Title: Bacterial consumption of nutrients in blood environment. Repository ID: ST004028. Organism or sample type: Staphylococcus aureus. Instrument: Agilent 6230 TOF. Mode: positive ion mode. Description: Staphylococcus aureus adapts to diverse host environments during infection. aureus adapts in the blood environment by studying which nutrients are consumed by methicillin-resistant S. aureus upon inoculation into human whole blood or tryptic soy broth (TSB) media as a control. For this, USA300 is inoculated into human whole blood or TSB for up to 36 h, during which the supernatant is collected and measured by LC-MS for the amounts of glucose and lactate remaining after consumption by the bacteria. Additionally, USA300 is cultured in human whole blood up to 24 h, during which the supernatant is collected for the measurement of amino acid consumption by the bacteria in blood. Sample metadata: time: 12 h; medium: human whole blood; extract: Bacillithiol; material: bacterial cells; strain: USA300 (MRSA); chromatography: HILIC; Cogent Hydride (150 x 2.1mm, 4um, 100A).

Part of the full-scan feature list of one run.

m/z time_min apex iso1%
282.130 4.52 8.1e3 -
155.058 4.54 1.6e4 -
210.120 4.54 1.2e4 -
422.307 4.54 1.1e4 -
822.546 4.54 7.9e3 -
111.065 4.56 3.1e4 -
393.253 4.56 2.7e4 -
394.254 4.56 1.6e4 -
393.023 4.56 1.4e4 -
794.598 4.56 1.1e4 -
141.091 4.56 1.1e4 -
114.079 4.56 1.0e4 -
539.385 4.56 1.0e4 -
319.236 4.56 8.6e3 -
624.368 4.57 1.4e4 -
464.349 4.57 1.3e4 -
371.276 4.57 1.1e4 -
142.949 4.57 8.9e3 -
475.105 4.57 8.2e3 -
834.587 4.57 7.8e3 -
121.016 4.59 4.7e4 -
526.435 4.59 3.0e4 37
186.060 4.59 2.8e4 -
657.324 4.59 1.7e4 42
568.190 4.59 1.4e4 -
768.579 4.59 1.2e4 54
418.048 4.59 9.0e3 -
184.110 4.59 8.6e3 -
722.504 4.59 8.2e3 -
406.335 4.61 3.0e4 -
796.532 4.61 2.5e4 46
81.988 4.61 2.1e4 -
474.111 4.61 1.4e4 -
530.135 4.61 1.2e4 -
452.391 4.61 9.6e3 -
828.542 4.61 8.8e3 -
565.371 4.61 8.6e3 -
470.366 4.61 8.1e3 -
824.304 4.61 7.9e3 -
272.261 4.62 3.4e4 24
178.127 4.62 3.4e4 -
146.981 4.62 2.9e4 -
514.139 4.62 2.8e4 -
197.120 4.62 2.6e4 -
168.113 4.62 2.1e4 -
587.551 4.62 1.2e4 -
341.264 4.62 1.1e4 -
732.553 4.62 9.0e3 63
222.123 4.64 9.0e3 -
417.045 4.66 4.3e4 -
98.999 4.66 1.4e4 -
554.380 4.66 1.4e4 -
490.226 4.66 9.7e3 -
466.332 4.66 8.9e3 -
314.233 4.66 8.3e3 -
407.330 4.66 8.1e3 -
473.107 4.67 4.3e4 -
190.049 4.67 1.2e4 -
293.177 4.69 9.8e3 -
181.107 4.71 2.0e4 -
930.550 4.71 8.6e3 66
416.302 4.71 8.2e3 -
517.370 4.71 8.0e3 -
88.022 4.72 3.3e4 -
328.279 4.72 1.4e4 -
726.408 4.74 1.6e4 48
136.116 4.74 1.1e4 -
674.219 4.76 5.2e4 49
820.267 4.76 3.1e4 52
136.063 4.76 3.0e4 -
1024.351 4.76 2.2e4 64
968.290 4.76 2.2e4 58
953.510 4.76 2.1e4 65
797.252 4.76 1.8e4 57
771.160 4.76 1.4e4 -
657.313 4.76 1.4e4 -
964.299 4.76 1.4e4 66
897.452 4.76 1.0e4 -
614.182 4.76 9.3e3 -
1082.284 4.76 9.2e3 65
986.204 4.76 8.7e3 -
804.246 4.76 8.6e3 -
747.273 4.77 4.3e4 44
489.214 4.77 3.3e4 -
674.137 4.77 2.2e4 41
1074.469 4.77 1.7e4 73
215.129 4.77 1.5e4 -
735.267 4.77 1.5e4 -
238.042 4.77 1.4e4 -
996.415 4.77 1.2e4 -
401.339 4.77 1.1e4 -
779.263 4.77 1.0e4 57
669.184 4.77 9.4e3 -
919.250 4.77 8.7e3 -
690.112 4.77 8.2e3 -
881.279 4.79 2.0e4 60
624.352 4.79 1.1e4 -
882.364 4.79 8.5e3 -
467.121 4.79 8.1e3 -
803.243 4.81 1.5e4 -
148.124 4.81 1.1e4 -
310.206 4.82 1.4e4 -
344.237 4.82 1.2e4 -
458.379 4.82 1.0e4 -
561.236 4.84 1.4e4 -
480.159 4.84 8.0e3 -
116.069 4.86 7.9e3 -
441.143 4.86 7.9e3 -
440.232 4.87 3.1e4 -
90.976 4.87 2.2e4 -
132.002 4.87 1.6e4 -
441.229 4.87 1.3e4 -
173.032 4.87 1.3e4 -
605.146 4.87 1.0e4 -
108.042 4.89 1.6e4 -
108.079 4.89 1.4e4 -
162.143 4.89 9.8e3 -
564.360 4.89 9.2e3 -
416.310 4.89 9.1e3 -
270.319 4.89 8.4e3 -
559.521 4.91 3.4e4 -
211.110 4.91 2.0e4 -
341.067 4.92 2.7e4 -
175.049 4.92 2.2e4 -
210.112 4.92 1.9e4 -
92.071 4.92 1.5e4 -
478.326 4.92 1.5e4 -
688.451 4.92 1.4e4 -
833.394 4.92 1.2e4 -
303.105 4.92 1.2e4 -
479.323 4.92 9.5e3 -
580.324 4.92 9.3e3 -
293.175 4.92 9.2e3 -
233.092 4.92 8.2e3 -
439.385 4.92 8.1e3 -
232.084 4.94 4.9e4 -
82.034 4.94 4.0e4 -
212.143 4.94 2.0e4 -
356.151 4.94 1.7e4 -
265.124 4.94 1.6e4 -
193.091 4.94 1.5e4 -
568.189 4.94 1.5e4 -
250.180 4.94 1.1e4 -
317.144 4.94 8.2e3 -
140.077 4.96 4.6e4 -
368.429 4.96 2.3e4 31
823.298 4.96 1.7e4 46
287.104 4.96 1.5e4 -
435.207 4.96 1.4e4 -
364.071 4.96 1.4e4 -
476.342 4.96 1.2e4 -
421.241 4.96 9.3e3 -
441.237 4.96 8.7e3 -
1128.493 4.96 8.0e3 76
428.376 4.97 5.2e4 -
355.285 4.97 2.8e4 -
560.524 4.97 1.5e4 -
310.198 4.97 1.4e4 -
452.381 4.97 1.3e4 -
413.313 4.97 1.3e4 -
322.198 4.97 9.5e3 -
405.118 4.97 9.5e3 -
407.338 4.97 8.7e3 -
507.225 4.97 8.6e3 -
556.431 4.97 8.3e3 -
80.948 4.97 8.0e3 -
411.052 4.99 1.9e4 32
619.172 4.99 1.3e4 -
169.094 4.99 1.1e4 -
204.128 4.99 1.0e4 -
448.346 5.01 4.1e4 30
832.586 5.01 1.2e4 56
295.156 5.01 1.2e4 -
490.225 5.01 9.2e3 -
540.433 5.01 8.2e3 -
204.034 5.02 1.4e4 -
165.101 5.02 1.0e4 -
553.375 5.04 3.7e4 -
285.105 5.04 2.9e4 -
80.046 5.04 1.4e4 -
533.404 5.04 9.5e3 -
255.103 5.04 8.8e3 -
114.070 5.06 2.0e4 -
798.545 5.06 1.3e4 -
104.105 5.06 1.2e4 -
555.372 5.06 8.3e3 -
446.091 5.07 2.5e4 -
210.116 5.07 1.3e4 -
194.049 5.07 1.1e4 -
103.128 5.07 9.2e3 -
230.250 5.09 8.6e3 -
228.222 5.09 8.3e3 -
431.235 5.09 8.2e3 -
556.420 5.09 7.9e3 -
187.145 5.11 9.9e3 -
1085.470 5.11 8.7e3 -
388.254 5.11 8.2e3 -
772.600 5.11 7.9e3 -
265.092 5.12 4.0e4 -
810.599 5.12 4.0e4 55
328.289 5.12 3.4e4 24
815.699 5.12 2.9e4 53
482.098 5.12 2.0e4 -
333.036 5.12 1.6e4 -
744.580 5.12 1.2e4 54
864.321 5.12 1.2e4 -
467.126 5.12 1.1e4 -
514.209 5.12 9.0e3 -
243.057 5.14 4.7e4 -
624.374 5.14 2.3e4 45
178.011 5.14 2.1e4 -
448.258 5.14 1.6e4 -
328.146 5.14 1.6e4 -
828.535 5.14 1.2e4 64
279.144 5.14 9.5e3 -
719.520 5.14 9.3e3 -
361.222 5.14 9.2e3 -
244.065 5.14 8.7e3 -
295.209 5.14 8.7e3 -
263.143 5.16 5.3e4 -
221.097 5.16 3.7e4 -
680.490 5.16 3.6e4 51
364.120 5.16 2.3e4 -
286.275 5.16 1.7e4 -
532.236 5.16 1.2e4 -
370.175 5.16 1.0e4 -
696.489 5.16 8.1e3 -
116.037 5.17 4.6e4 -
176.082 5.17 3.7e4 -
226.147 5.17 3.1e4 -
445.143 5.17 2.8e4 -
386.175 5.17 2.8e4 -
526.249 5.17 2.3e4 36
212.135 5.17 2.3e4 -
654.212 5.17 2.1e4 33
549.084 5.17 1.4e4 59
210.113 5.17 1.4e4 -
70.029 5.17 1.0e4 -
172.003 5.17 1.0e4 -
347.161 5.17 9.9e3 -
107.049 5.17 9.2e3 -
131.051 5.17 9.2e3 -
498.385 5.17 8.2e3 -
352.060 5.19 2.7e4 -
222.102 5.19 2.6e4 -
263.090 5.19 1.7e4 -
418.374 5.19 1.6e4 -
280.148 5.19 1.4e4 -
202.219 5.19 1.4e4 -
374.042 5.19 1.2e4 -
178.071 5.19 1.1e4 -
103.057 5.19 8.9e3 -
233.118 5.19 8.2e3 -
251.074 5.21 2.3e4 -
681.123 5.21 1.6e4 -
426.225 5.21 1.5e4 -
214.256 5.21 1.3e4 -
678.124 5.21 1.1e4 -
288.291 5.21 8.3e3 -
136.071 5.22 4.2e4 -
656.142 5.22 2.9e4 -
305.197 5.22 2.7e4 -
119.017 5.22 1.9e4 -
988.203 5.22 1.1e4 -
320.241 5.22 1.0e4 -
165.057 5.24 3.5e4 -
376.300 5.24 3.0e4 27
576.213 5.24 1.2e4 -
256.303 5.24 8.1e3 -
966.221 5.26 2.3e4 41
653.136 5.26 1.1e4 -
294.207 5.27 4.0e4 -
236.119 5.27 2.1e4 -
322.111 5.27 2.0e4 -
664.464 5.27 1.6e4 -
646.507 5.29 4.4e4 41
659.142 5.29 4.3e4 27
56.050 5.29 3.8e4 -
675.545 5.29 3.5e4 -
492.266 5.29 3.2e4 -
645.190 5.29 2.6e4 35
729.591 5.29 2.1e4 50
344.096 5.29 1.9e4 -
667.170 5.29 1.9e4 -
524.381 5.29 1.6e4 -
498.249 5.29 1.4e4 -
416.300 5.29 9.1e3 -
515.117 5.29 8.6e3 -
69.068 5.29 8.6e3 -
55.054 5.31 5.3e4 -
138.091 5.31 3.4e4 -
360.088 5.31 3.3e4 -
57.059 5.31 2.4e4 -
632.494 5.31 2.1e4 39
272.198 5.31 2.1e4 -
430.248 5.31 2.0e4 -
320.100 5.31 1.8e4 -
496.112 5.31 1.6e4 -
332.226 5.31 1.4e4 -
392.236 5.31 9.5e3 -
158.095 5.32 4.5e4 -
129.067 5.32 4.0e4 -
302.202 5.32 4.0e4 -
316.217 5.32 3.0e4 -
399.250 5.32 1.0e4 -
394.248 5.32 9.9e3 -
369.248 5.32 9.8e3 -
111.066 5.32 9.7e3 -
431.257 5.32 7.8e3 -
76.039 5.34 3.6e4 -
146.981 5.34 3.4e4 -
299.176 5.34 3.0e4 -
244.161 5.34 2.5e4 -
186.115 5.34 2.0e4 -
131.962 5.34 1.2e4 -
185.111 5.36 4.9e4 -
268.130 5.36 4.8e4 -
381.215 5.36 3.4e4 -
250.229 5.36 3.1e4 -
158.153 5.36 1.6e4 -
270.167 5.36 1.4e4 -
556.285 5.36 1.2e4 -
229.142 5.37 5.0e4 -
272.027 5.37 3.8e4 -
204.039 5.37 3.4e4 -
202.138 5.37 2.8e4 -
183.100 5.37 1.5e4 -
339.172 5.37 1.3e4 -
183.164 5.39 5.3e4 -
55.029 5.39 3.4e4 -
124.083 5.39 2.6e4 -
134.020 5.39 2.3e4 -
135.091 5.39 2.0e4 -
88.082 5.39 1.4e4 -
169.087 5.39 1.3e4 -
135.117 5.39 1.3e4 -
434.260 5.39 8.1e3 -
129.103 5.41 2.9e4 -
110.060 5.41 2.2e4 -
540.319 5.41 1.1e4 -
532.395 5.41 1.0e4 -
526.432 5.41 9.0e3 -
134.118 5.42 5.1e4 -
269.998 5.42 2.5e4 -
378.198 5.42 2.2e4 -
426.216 5.42 1.5e4 -
80.048 5.42 1.3e4 -
405.973 5.42 1.3e4 -
69.045 5.42 1.2e4 -
99.091 5.42 9.5e3 -
269.115 5.42 8.0e3 -
217.106 5.44 1.5e4 -
473.960 5.44 1.2e4 -
337.985 5.44 1.1e4 -
541.947 5.44 9.2e3 -
128.108 5.46 4.6e4 -
222.050 5.46 3.7e4 10
87.092 5.46 3.0e4 -
290.038 5.46 2.2e4 -
207.147 5.46 1.3e4 -
447.995 5.46 1.3e4 -
353.126 5.46 9.7e3 -
409.191 5.46 9.1e3 -
651.953 5.46 8.0e3 -
329.097 5.46 7.9e3 -
294.097 5.47 3.4e4 -
312.020 5.47 3.1e4 -
362.085 5.47 1.3e4 -
217.065 5.47 1.3e4 -
357.180 5.47 8.5e3 -
244.032 5.49 2.2e4 -
98.057 5.49 2.0e4 -
380.007 5.49 1.6e4 -
515.981 5.49 1.1e4 -
284.014 5.51 1.0e4 -
583.968 5.51 8.5e3 -
267.982 5.52 3.2e4 -
148.036 5.52 1.1e4 -
196.098 5.52 8.1e3 -
258.036 5.54 1.8e4 -
634.879 5.57 5.0e4 -
335.970 5.57 2.6e4 10
179.094 5.59 2.4e4 -
241.021 5.59 2.2e4 -
1110.785 5.59 2.0e4 -
770.852 5.61 3.9e4 -
194.106 5.61 1.4e4 -
284.997 5.62 1.5e4 -
174.035 5.62 1.2e4 -
108.080 5.64 2.2e4 -
725.558 5.64 1.3e4 -
74.064 5.66 1.4e4 -
546.358 5.72 4.7e4 -
614.343 5.72 1.8e4 -
181.107 5.72 1.5e4 -
352.985 5.72 1.3e4 -
566.328 5.72 8.3e3 43
76.039 5.74 2.7e4 -
120.003 5.74 1.7e4 -
323.970 5.74 1.3e4 -
